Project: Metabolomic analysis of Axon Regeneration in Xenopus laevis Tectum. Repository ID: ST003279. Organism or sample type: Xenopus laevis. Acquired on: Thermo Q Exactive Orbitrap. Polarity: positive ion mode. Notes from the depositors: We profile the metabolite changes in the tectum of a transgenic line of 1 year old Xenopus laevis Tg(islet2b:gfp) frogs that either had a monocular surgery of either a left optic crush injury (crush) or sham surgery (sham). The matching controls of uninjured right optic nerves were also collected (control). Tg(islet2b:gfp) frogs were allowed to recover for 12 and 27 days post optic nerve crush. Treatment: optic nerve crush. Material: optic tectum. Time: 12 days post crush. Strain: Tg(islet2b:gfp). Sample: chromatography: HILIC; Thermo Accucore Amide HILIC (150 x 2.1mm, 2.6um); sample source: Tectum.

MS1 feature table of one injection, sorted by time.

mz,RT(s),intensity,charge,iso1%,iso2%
263.088,206,2.3e5,-,-,-
272.258,206,2.2e5,-,-,-
282.315,206,2.2e5,-,-,-
564.358,206,2.2e5,1,21,-
734.557,206,2.2e5,-,-,-
828.514,206,2.1e5,1,36,-
734.568,206,2.0e5,1,69,-
229.133,206,2.0e5,-,-,-
178.072,206,2.0e5,-,-,-
82.053,206,2.0e5,-,-,-
167.154,206,2.0e5,-,-,-
155.118,206,2.0e5,-,-,-
784.488,206,2.0e5,-,-,-
118.086,206,2.0e5,-,-,-
353.144,206,1.9e5,-,-,-
97.040,206,1.9e5,-,-,-
222.169,206,1.9e5,-,-,-
608.384,206,1.9e5,-,-,-
196.206,206,1.9e5,-,-,-
118.123,206,1.8e5,-,-,-
362.304,206,1.8e5,1,30,-
240.180,206,1.8e5,-,-,-
696.436,206,1.8e5,-,-,-
212.149,206,1.8e5,-,-,-
250.201,206,1.8e5,-,-,-
337.240,206,1.7e5,-,-,-
318.278,206,1.6e5,-,-,-
778.536,206,1.6e5,-,-,-
652.410,206,1.6e5,1,30,-
127.123,206,1.6e5,-,-,-
740.462,206,1.5e5,-,-,-
258.279,206,1.5e5,-,-,-
126.128,206,1.5e5,-,-,-
205.079,206,1.5e5,-,-,-
620.435,206,1.5e5,-,-,-
217.104,206,1.5e5,-,-,-
591.381,206,1.5e5,2,41,-
273.167,206,1.4e5,-,-,-
576.409,206,1.4e5,1,44,-
230.247,206,1.4e5,-,-,-
316.320,206,1.4e5,-,-,-
114.128,206,1.4e5,-,-,-
208.117,206,1.4e5,-,-,-
251.185,206,1.3e5,-,-,-
316.211,206,1.3e5,-,-,-
445.287,206,1.3e5,2,36,-
805.555,206,1.3e5,-,-,-
83.061,214,1.4e6,-,-,-
102.128,217,8.2e5,-,-,-
104.107,222,1.2e6,-,-,-
86.097,222,6.0e5,-,-,-
79.990,222,1.7e5,-,-,-
329.315,224,1.6e6,-,-,-
577.365,224,1.1e6,2,54,-
508.324,224,7.9e5,1,9,-
555.352,224,5.7e5,1,26,-
493.649,224,4.3e5,3,83,-
533.339,224,3.8e5,1,25,-
219.149,224,3.1e5,-,-,-
76.380,224,2.8e5,-,-,-
511.326,224,2.3e5,-,-,-
73.934,224,2.3e5,-,-,-
248.221,224,2.1e5,1,24,-
701.446,224,1.9e5,2,53,-
71.489,224,1.8e5,-,-,-
76.436,224,1.8e5,-,-,-
236.150,224,1.7e5,-,-,-
733.462,224,1.7e5,-,-,-
126.128,224,1.4e5,-,-,-
489.313,224,1.4e5,-,-,-
723.961,224,1.4e5,-,-,-
73.990,224,1.4e5,-,-,-
755.476,224,1.3e5,-,-,-
789.498,224,1.3e5,-,-,-
916.566,224,1.3e5,-,-,-
118.123,225,4.5e5,-,-,-
82.053,226,5.2e5,-,-,-
97.040,226,4.7e5,-,-,-
508.324,230,1.1e6,1,13,-
182.103,230,5.3e5,-,-,-
78.826,230,2.7e5,-,-,-
644.908,230,2.2e5,-,-,-
248.221,230,2.0e5,-,-,-
81.328,230,2.0e5,-,-,-
78.882,230,1.9e5,-,-,-
755.475,230,1.7e5,-,-,-
103.131,231,1.6e6,1,4,-
569.341,231,1.1e6,-,-,-
102.092,231,9.1e5,-,-,-
754.974,231,5.1e5,-,-,-
81.272,231,2.5e5,-,-,-
146.117,231,2.5e5,-,-,-
330.318,231,2.3e5,-,-,-
524.002,231,2.3e5,-,-,-
777.488,231,1.8e5,-,-,-
314.145,231,1.7e5,-,-,-
501.279,231,1.5e5,-,-,-
478.973,231,1.5e5,-,-,-
522.999,234,1.7e6,3,88,-
502.291,234,1.1e6,1,27,4
538.343,234,7.7e5,-,-,-
500.275,234,7.0e5,-,-,-
520.338,234,6.4e5,1,24,-
493.649,234,5.3e5,3,57,-
152.056,234,4.8e5,-,-,-
524.369,234,3.7e5,1,28,-
570.354,234,2.6e5,1,46,-
480.307,234,2.5e5,-,-,-
88.610,234,2.4e5,-,-,-
86.164,234,2.4e5,-,-,-
83.718,234,2.3e5,-,-,-
570.344,234,1.8e5,-,-,-
88.665,234,1.8e5,-,-,-
86.219,234,1.7e5,-,-,-
159.157,234,1.7e5,-,-,-
701.445,234,1.6e5,-,-,-
184.073,234,1.5e5,-,-,-
454.291,234,1.4e5,-,-,-
93.501,234,1.3e5,-,-,-
542.322,235,1.5e6,1,36,5
141.138,235,8.7e5,1,12,-
508.658,235,7.2e5,-,-,-
821.013,235,5.1e5,-,-,-
508.993,235,3.2e5,-,-,-
468.307,235,2.4e5,-,-,-
880.509,235,2.2e5,1,64,-
178.072,235,1.8e5,-,-,-
83.774,235,1.6e5,-,-,-
143.117,235,1.4e5,-,-,-
270.090,236,1.5e5,-,-,-
137.045,239,1.7e6,-,-,-
885.547,239,1.6e6,2,79,-
581.701,239,1.6e6,3,84,-
332.330,239,1.5e6,1,23,-
538.009,239,1.5e6,-,-,-
158.153,239,1.5e6,-,-,-
269.087,239,1.3e6,-,-,-
907.560,239,1.2e6,2,92,-
154.072,239,3.3e5,-,-,-
582.704,239,2.8e5,-,-,-
931.078,239,2.3e5,-,-,-
362.252,239,2.1e5,-,-,-
789.498,239,1.9e5,2,74,-
799.501,239,1.9e5,-,-,-
476.305,239,1.8e5,-,-,-
597.713,239,1.5e5,-,-,-
723.458,239,1.3e5,1,45,-
596.376,240,1.3e6,3,89,-
611.386,240,1.1e6,1,11,-
909.065,240,2.5e5,-,-,-
626.730,240,2.4e5,-,-,-
511.326,240,1.7e5,2,57,-
767.485,240,1.5e5,2,67,-
611.051,244,1.2e6,1,21,-
929.573,244,1.0e6,2,99,-
625.727,244,1.0e6,3,84,-
582.369,244,8.4e5,-,-,-
597.045,244,7.7e5,-,-,-
640.402,244,7.7e5,3,94,-
908.563,244,6.5e5,-,-,-
611.720,244,6.4e5,-,-,-
973.599,244,5.5e5,2,91,-
655.077,244,5.4e5,3,110,-
951.586,244,5.1e5,2,101,-
304.299,244,4.4e5,-,-,-
136.061,244,4.0e5,-,-,-
669.753,244,3.9e5,-,-,-
360.361,244,3.9e5,1,26,-
568.028,244,3.4e5,-,-,-
553.353,244,3.4e5,-,-,-
597.379,244,3.3e5,-,-,-
135.015,244,2.0e5,-,-,-
346.309,244,1.8e5,-,-,-
811.510,244,1.8e5,-,-,-
843.527,244,1.6e5,-,-,-
195.098,244,1.6e5,-,-,-
795.995,244,1.4e5,1,67,-
182.128,244,1.4e5,-,-,-
246.206,245,6.2e5,1,12,-
995.612,245,3.3e5,2,72,-
670.422,245,1.7e5,-,-,-
855.537,245,1.3e5,-,-,-
83.056,246,2.2e5,-,-,-
83.053,246,1.3e5,-,-,-
684.428,247,2.4e5,3,89,-
862.034,247,1.8e5,2,66,-
796.497,247,1.5e5,2,64,-
774.484,247,1.3e5,-,-,-
100.087,248,1.0e6,-,-,-
71.024,248,4.6e5,-,-,-
153.090,250,1.5e6,1,5,35
117.113,250,4.7e5,-,-,-
670.087,250,2.8e5,-,-,-
296.209,250,2.6e5,-,-,-
699.104,250,1.7e5,3,86,-
773.982,250,1.4e5,-,-,-
572.297,250,1.3e5,-,-,-
105.042,251,8.5e5,-,-,-
84.058,251,7.0e5,-,-,-
685.097,251,2.1e5,-,-,-
975.103,251,1.4e5,-,-,-
818.008,251,1.4e5,1,53,-
114.066,251,1.3e5,-,-,-
254.159,253,4.8e5,-,-,-
210.128,253,1.4e5,-,-,-
524.296,255,1.4e5,-,-,-
713.779,255,1.4e5,-,-,-
129.102,256,6.6e5,1,10,-
138.122,256,2.5e5,-,-,-
119.126,257,6.9e5,-,-,-
685.549,257,3.1e5,1,45,-
338.148,257,1.6e5,-,-,-
74.061,257,1.6e5,-,-,-
101.071,259,3.2e5,-,-,-
69.045,259,1.6e5,-,-,-
115.087,259,1.3e5,-,-,-
79.990,260,4.1e5,-,-,-
120.055,260,2.4e5,-,-,-
206.102,260,1.6e5,-,-,-
102.091,261,1.6e6,1,6,-
138.066,261,1.2e6,-,-,-
222.169,261,6.5e5,-,-,-
208.117,261,5.8e5,1,9,-
212.149,261,5.6e5,-,-,-
90.092,261,5.6e5,-,-,-
72.081,261,5.3e5,-,-,-
91.113,261,4.5e5,-,-,-
195.122,261,3.6e5,-,-,-
124.082,261,3.3e5,-,-,-
100.039,261,2.2e5,-,-,-
122.081,261,2.2e5,-,-,-
152.081,261,2.0e5,-,-,-
232.115,261,1.9e5,-,-,-
240.143,261,1.9e5,-,-,-
136.112,261,1.8e5,-,-,-
238.128,261,1.4e5,-,-,-
136.050,262,3.2e5,-,-,-
122.096,262,2.9e5,-,-,-
96.056,262,2.6e5,-,-,-
178.107,262,2.4e5,-,-,-
84.081,262,1.7e5,-,-,-
79.030,262,1.5e5,-,-,-
268.211,263,2.2e5,-,-,-
337.145,265,7.0e5,-,-,-
308.242,265,2.7e5,-,-,-
205.079,265,1.7e5,-,-,-
80.050,265,1.6e5,-,-,-
250.200,268,4.5e5,1,15,-
181.028,268,3.8e5,-,-,-
240.180,268,3.7e5,-,-,-
141.102,268,2.6e5,-,-,-
256.174,268,2.5e5,-,-,-
134.081,268,2.2e5,-,-,-
251.184,268,2.2e5,-,-,-
160.096,268,2.0e5,-,-,-
124.097,268,1.9e5,-,-,-
168.123,268,1.8e5,-,-,-
233.174,268,1.8e5,-,-,-
225.071,268,1.8e5,-,-,-
210.169,268,1.5e5,-,-,-
332.330,269,1.6e6,1,26,-
205.097,269,1.5e6,1,10,-
111.092,269,1.3e6,1,7,-
285.333,269,1.1e6,1,10,-
241.049,269,9.8e5,1,10,-
196.003,269,8.4e5,1,7,-
279.092,269,6.5e5,1,20,-
97.076,269,6.2e5,-,-,-
125.107,269,6.2e5,-,-,-
134.117,269,4.5e5,-,-,-
168.113,269,4.5e5,-,-,-
256.299,269,4.4e5,-,-,-
168.126,269,4.2e5,-,-,-
131.081,269,4.2e5,-,-,-
130.159,269,4.1e5,-,-,-
485.357,269,3.9e5,-,-,-
521.333,269,3.8e5,-,-,-
222.054,269,3.8e5,-,-,-
298.309,269,3.7e5,1,24,-
86.097,269,3.6e5,-,-,-
360.361,269,3.5e5,-,-,-
139.086,269,3.3e5,-,-,-
157.097,269,3.1e5,-,-,-
139.123,269,2.9e5,-,-,-
300.201,269,2.8e5,-,-,-
344.227,269,2.8e5,-,-,-
296.242,269,2.6e5,-,-,-
182.190,269,2.3e5,-,-,-
388.253,269,2.2e5,-,-,-
278.066,269,2.2e5,2,31,-
273.166,269,2.0e5,-,-,-
196.144,269,2.0e5,-,-,-
169.133,269,2.0e5,-,-,-
200.022,269,2.0e5,-,-,-
352.181,269,2.0e5,1,27,-
432.279,269,1.8e5,-,-,-
115.123,269,1.8e5,-,-,-
114.128,269,1.8e5,-,-,-
318.291,269,1.8e5,-,-,-
300.325,269,1.7e5,-,-,-
346.309,269,1.7e5,-,-,-
130.122,269,1.6e5,-,-,-
358.206,269,1.5e5,-,-,-
302.195,269,1.5e5,-,-,-
160.133,269,1.5e5,-,-,-
94.065,269,1.4e5,-,-,-
446.258,269,1.4e5,-,-,-
402.232,269,1.4e5,-,-,-
710.947,269,1.4e5,-,-,-
490.284,269,1.4e5,-,-,-
237.030,270,2.4e5,-,-,-
105.042,271,1.3e6,-,-,-
79.990,271,6.2e5,-,-,-
96.064,271,5.7e5,-,-,-
83.059,271,3.7e5,-,-,-
124.075,271,3.2e5,-,-,-
85.076,271,1.6e5,-,-,-
555.352,271,1.6e5,-,-,-
284.206,272,1.5e5,-,-,-
323.224,275,9.6e5,1,6,-
148.133,275,4.3e5,-,-,-
196.205,275,2.8e5,-,-,-
120.081,275,2.6e5,-,-,-
207.112,275,2.3e5,-,-,-
148.114,275,2.3e5,-,-,-
104.096,278,2.5e5,-,-,-
104.136,279,3.3e5,-,-,-
104.101,279,3.1e5,-,-,-
243.183,282,1.2e6,-,-,-
207.206,282,1.0e6,-,-,-
196.003,282,5.4e5,-,-,-
148.133,282,4.9e5,-,-,-
709.945,282,4.0e5,-,-,-
253.211,282,3.5e5,-,-,-
245.180,282,3.4e5,-,-,-
304.299,282,3.1e5,-,-,-
360.361,282,3.1e5,-,-,-
333.333,282,2.9e5,-,-,-
173.128,282,2.4e5,-,-,-
199.001,282,2.3e5,-,-,-
885.546,282,2.1e5,2,71,-
568.338,282,2.1e5,-,-,-
336.273,282,1.3e5,-,-,-
432.279,282,1.3e5,-,-,-
83.062,284,1.6e5,-,-,-
731.456,287,3.7e5,2,67,-
148.113,287,3.0e5,-,-,-
665.417,287,2.7e5,2,63,-
120.102,287,2.4e5,-,-,-
134.117,287,2.4e5,-,-,-
885.547,287,1.4e5,2,103,-
243.183,288,1.2e6,1,11,33
207.206,288,1.0e6,1,10,-
332.330,288,8.6e5,1,23,-
106.086,288,7.8e5,-,-,-
709.443,288,3.6e5,2,63,-
148.133,288,3.1e5,-,-,-
253.211,288,3.0e5,-,-,-
304.299,288,2.9e5,-,-,-
775.984,288,2.8e5,-,-,-
753.469,288,2.7e5,1,53,-
117.110,288,2.6e5,-,-,-
256.299,288,2.5e5,-,-,-
819.508,288,2.4e5,2,72,-
797.495,288,2.3e5,2,88,-
360.361,288,2.2e5,-,-,-
494.322,288,2.1e5,-,-,-
841.521,288,1.9e5,2,70,-
173.128,288,1.8e5,-,-,-
643.906,288,1.7e5,-,-,-
863.534,288,1.5e5,2,145,-
298.309,288,1.4e5,1,23,-
138.122,290,1.5e6,-,-,-
104.110,290,1.0e6,-,-,-
104.112,290,2.3e5,-,-,-
104.126,290,2.3e5,-,-,-
104.099,290,2.2e5,-,-,-
104.136,291,2.7e5,-,-,-
104.104,294,1.7e6,-,-,-
332.330,294,1.1e6,1,26,-
243.183,294,1.1e6,-,-,-
207.206,294,6.7e5,-,-,-
104.136,294,6.2e5,1,7,-
104.096,294,4.7e5,-,-,-
731.456,294,4.0e5,2,46,-
245.180,294,3.6e5,-,-,-
148.133,294,3.0e5,-,-,-
360.361,294,2.9e5,-,-,-
273.166,294,2.8e5,-,-,-
217.104,294,2.1e5,-,-,-
863.534,294,1.6e5,-,-,-
841.521,294,1.5e5,-,-,-
300.201,294,1.3e5,-,-,-
84.064,295,7.6e5,-,-,-
144.982,295,5.8e5,-,-,-
138.066,295,3.3e5,-,-,-
137.118,295,2.4e5,-,-,-
104.078,296,2.1e5,-,-,-
104.079,298,4.1e5,-,-,-
146.980,298,2.5e5,-,-,-
